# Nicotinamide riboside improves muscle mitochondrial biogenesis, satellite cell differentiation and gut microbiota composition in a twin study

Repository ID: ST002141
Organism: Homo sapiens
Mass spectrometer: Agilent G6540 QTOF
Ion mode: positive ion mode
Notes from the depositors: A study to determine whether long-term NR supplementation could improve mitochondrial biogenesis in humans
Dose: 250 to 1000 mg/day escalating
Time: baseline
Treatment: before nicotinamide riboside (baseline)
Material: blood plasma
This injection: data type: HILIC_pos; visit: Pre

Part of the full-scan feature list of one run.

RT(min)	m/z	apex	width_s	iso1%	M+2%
10.68	707.492	7.1e2	4	-	-
10.68	114.066	6.0e2	6	-	-
10.68	196.126	4.9e2	15	-	-
10.69	129.102	7.1e2	29	-	-
10.69	768.635	6.9e2	5	-	-
10.69	336.317	6.8e2	5	-	-
10.69	256.177	6.4e2	9	-	-
10.69	155.080	6.0e2	8	-	-
10.70	708.510	2.1e3	4	48	15
10.70	780.635	1.6e3	8	50	-
10.70	754.619	1.0e3	11	-	-
10.70	782.647	6.7e2	4	-	-
10.70	123.055	6.6e2	6	-	-
10.71	755.622	8.5e2	7	50	-
10.71	223.116	4.5e2	4	-	-
10.71	714.585	4.4e2	6	-	-
10.71	311.315	4.3e2	4	-	-
10.71	610.626	4.1e2	4	-	-
10.72	794.650	1.5e3	7	51	22
10.72	593.601	6.6e2	5	-	-
10.72	742.617	5.3e2	3	47	-
10.72	522.596	5.0e2	5	-	-
10.72	183.108	4.8e2	5	-	-
10.73	235.001	5.6e2	48	-	-
10.73	593.597	5.2e2	9	-	-
10.73	769.637	4.4e2	5	-	-
10.76	124.039	4.6e2	17	-	-
10.76	282.281	4.6e2	5	-	-
10.78	756.637	4.6e2	8	-	-
10.79	172.956	8.4e2	17	-	-
10.79	812.695	4.0e2	4	-	-
10.81	277.200	4.7e2	12	-	-
10.81	131.929	4.6e2	6	-	-
10.81	768.707	4.3e2	9	-	-
10.81	104.071	4.2e2	4	-	-
10.82	794.720	7.0e2	9	45	-
10.84	820.738	8.7e2	8	57	-
10.84	863.691	8.1e2	7	63	-
10.84	880.719	5.3e2	8	69	-
10.84	294.208	4.1e2	5	-	-
10.84	295.217	4.1e2	4	-	-
10.85	846.753	6.0e2	8	59	-
10.85	566.571	4.1e2	10	-	-
10.86	700.627	8.7e2	6	63	-
10.86	848.769	7.6e2	6	-	-
10.86	810.752	5.1e2	10	-	-
10.86	89.060	5.1e2	33	-	-
10.86	808.736	5.0e2	7	69	-
10.86	792.706	4.2e2	6	-	-
10.87	227.175	6.1e2	6	-	-
10.87	806.720	4.6e2	7	-	-
10.87	796.735	4.1e2	6	-	-
10.88	244.191	1.3e3	10	26	-
10.88	834.755	6.7e2	6	67	-
10.88	683.599	5.1e2	10	-	-
10.88	234.096	4.8e2	12	-	-
10.88	279.157	4.2e2	4	-	-
10.88	211.088	3.9e2	6	-	-
10.89	822.754	4.6e2	7	-	-
10.89	849.770	4.0e2	7	-	-
10.90	159.157	6.9e2	6	-	-
10.90	203.065	6.8e2	10	-	-
10.90	124.039	5.2e2	5	-	-
10.90	313.328	5.2e2	19	-	-
10.90	900.803	5.2e2	9	-	-
10.90	874.785	4.4e2	9	-	-
10.90	283.174	3.9e2	8	-	-
10.91	107.069	4.8e2	8	-	-
10.91	123.093	4.4e2	9	-	-
10.91	223.988	4.4e2	9	-	-
10.92	836.770	4.2e2	4	-	-
10.93	497.424	5.9e2	13	-	-
10.93	516.419	5.2e2	5	-	-
10.94	227.170	7.1e2	5	-	-
10.95	902.815	5.9e2	10	64	-
10.95	136.051	5.3e2	6	-	-
10.95	237.170	4.9e2	3	-	-
10.95	498.400	4.1e2	13	-	-
10.97	123.055	4.6e2	9	-	-
10.98	285.299	7.8e2	12	-	-
10.98	298.310	6.9e2	12	-	-
10.98	453.394	6.6e2	5	-	-
10.98	563.467	4.1e2	35	-	-
10.99	644.491	9.9e2	9	-	-
10.99	234.099	4.8e2	5	-	-
10.99	528.436	4.3e2	11	-	-
11.00	385.352	5.9e2	4	-	-
11.00	659.509	4.2e2	4	-	-
11.00	255.204	4.2e2	8	-	-
11.01	615.489	7.4e2	10	-	-
11.01	396.357	4.7e2	5	-	-
11.01	484.409	4.6e2	9	-	-
11.01	174.952	4.0e2	6	-	-
11.02	429.334	6.2e2	6	-	-
11.02	294.206	4.1e2	6	-	-
11.03	392.289	6.6e2	10	-	-
11.03	412.253	5.7e2	13	-	-
11.03	208.169	4.8e2	8	-	-
11.03	621.381	4.5e2	20	-	-
11.04	378.325	1.0e3	35	-	-
11.04	615.483	6.5e2	10	-	-
11.04	386.253	6.3e2	13	-	-
11.04	325.203	6.2e2	16	-	-
11.04	412.256	5.6e2	6	-	-
11.04	251.186	4.7e2	13	-	-
11.04	442.266	4.0e2	16	-	-
11.05	193.144	7.0e2	9	-	-
11.05	319.284	4.8e2	13	-	-
11.05	686.556	3.9e2	9	-	-
11.05	177.128	3.9e2	5	-	-
11.06	297.241	7.4e2	12	-	-
11.06	255.159	5.8e2	7	-	-
11.06	237.234	4.8e2	6	-	-
11.06	532.298	4.7e2	8	-	-
11.06	382.242	4.6e2	13	-	-
11.06	290.287	4.6e2	6	-	-
11.07	326.341	1.1e3	11	-	-
11.07	257.222	7.4e2	18	-	-
11.07	585.476	5.1e2	16	-	-
11.07	318.317	4.0e2	5	-	-
11.08	251.155	6.6e2	9	-	-
11.08	112.039	6.1e2	15	-	-
11.08	237.231	4.8e2	9	-	-
11.08	502.284	4.0e2	7	-	-
11.09	227.175	1.3e3	6	-	-
11.09	298.311	6.5e2	9	-	-
11.09	607.392	5.4e2	13	-	-
11.09	226.122	4.9e2	13	-	-
11.09	169.087	4.3e2	7	-	-
11.10	337.326	7.4e2	24	-	-
11.10	364.307	6.0e2	7	-	-
11.10	300.289	5.1e2	16	-	-
11.10	300.129	4.3e2	10	-	-
11.10	460.285	4.2e2	9	-	-
11.10	328.208	4.2e2	5	-	-
11.11	620.377	1.0e3	20	-	-
11.11	245.194	7.0e2	8	-	-
11.11	134.096	5.7e2	7	-	-
11.11	183.100	4.7e2	9	-	-
11.11	211.169	4.5e2	5	-	-
11.12	227.174	1.1e3	4	-	-
11.12	243.208	7.1e2	7	-	-
11.12	454.372	6.4e2	13	-	-
11.12	107.070	6.1e2	12	-	-
11.12	356.193	4.6e2	5	-	-
11.12	632.428	4.3e2	3	-	-
11.13	381.342	8.5e2	10	-	-
11.13	352.321	6.3e2	15	-	-
11.13	602.365	4.2e2	6	-	-
11.13	542.427	4.1e2	21	-	-
11.14	272.259	6.0e2	12	-	-
11.14	440.357	4.7e2	12	-	-
11.14	689.499	4.7e2	10	-	-
11.14	172.097	4.1e2	7	-	-
11.15	354.335	6.7e2	12	-	-
11.15	125.071	5.7e2	6	-	-
11.15	133.084	4.1e2	7	-	-
11.15	423.277	4.1e2	9	-	-
11.16	358.093	1.0e3	15	-	-
11.16	572.451	5.0e2	9	-	-
11.16	200.199	4.7e2	7	-	-
11.16	454.380	4.4e2	4	-	-
11.16	396.363	3.9e2	3	-	-
11.16	149.024	3.9e2	5	-	-
11.17	262.253	6.7e2	17	-	-
11.17	365.341	6.1e2	7	-	-
11.17	216.195	5.7e2	23	-	-
11.17	195.147	5.2e2	6	-	-
11.18	319.286	7.1e2	6	-	-
11.18	198.186	5.4e2	15	-	-
11.18	183.104	4.2e2	6	-	-
11.18	237.169	4.1e2	9	-	-
11.19	425.367	1.1e3	34	-	-
11.19	213.142	7.2e2	15	-	-
11.19	392.342	5.0e2	24	-	-
11.19	372.348	4.9e2	16	-	-
11.20	385.350	9.6e2	26	-	-
11.20	608.388	5.8e2	10	-	-
11.20	206.191	5.1e2	13	-	-
11.20	164.143	5.1e2	8	-	-
11.20	270.316	4.6e2	5	-	-
11.20	528.437	4.2e2	9	-	-
11.20	520.332	4.2e2	12	-	-
11.20	201.103	4.1e2	15	-	-
11.21	344.227	8.5e2	24	30	-
11.21	432.281	7.4e2	17	-	-
11.21	388.255	6.5e2	21	-	-
11.21	297.242	5.5e2	26	-	-
11.22	349.295	6.5e2	10	-	-
11.22	410.346	5.0e2	11	-	-
11.22	92.933	4.8e2	7	-	-
11.22	924.016	4.3e2	27	-	-
11.22	141.959	3.9e2	4	-	-
11.23	256.174	8.3e2	10	-	-
11.23	256.264	8.0e2	24	-	-
11.23	284.328	7.5e2	8	-	-
11.23	272.256	4.9e2	7	-	-
11.24	137.070	7.4e2	4	-	-
11.24	672.525	6.5e2	19	-	-
11.24	372.273	6.3e2	10	-	-
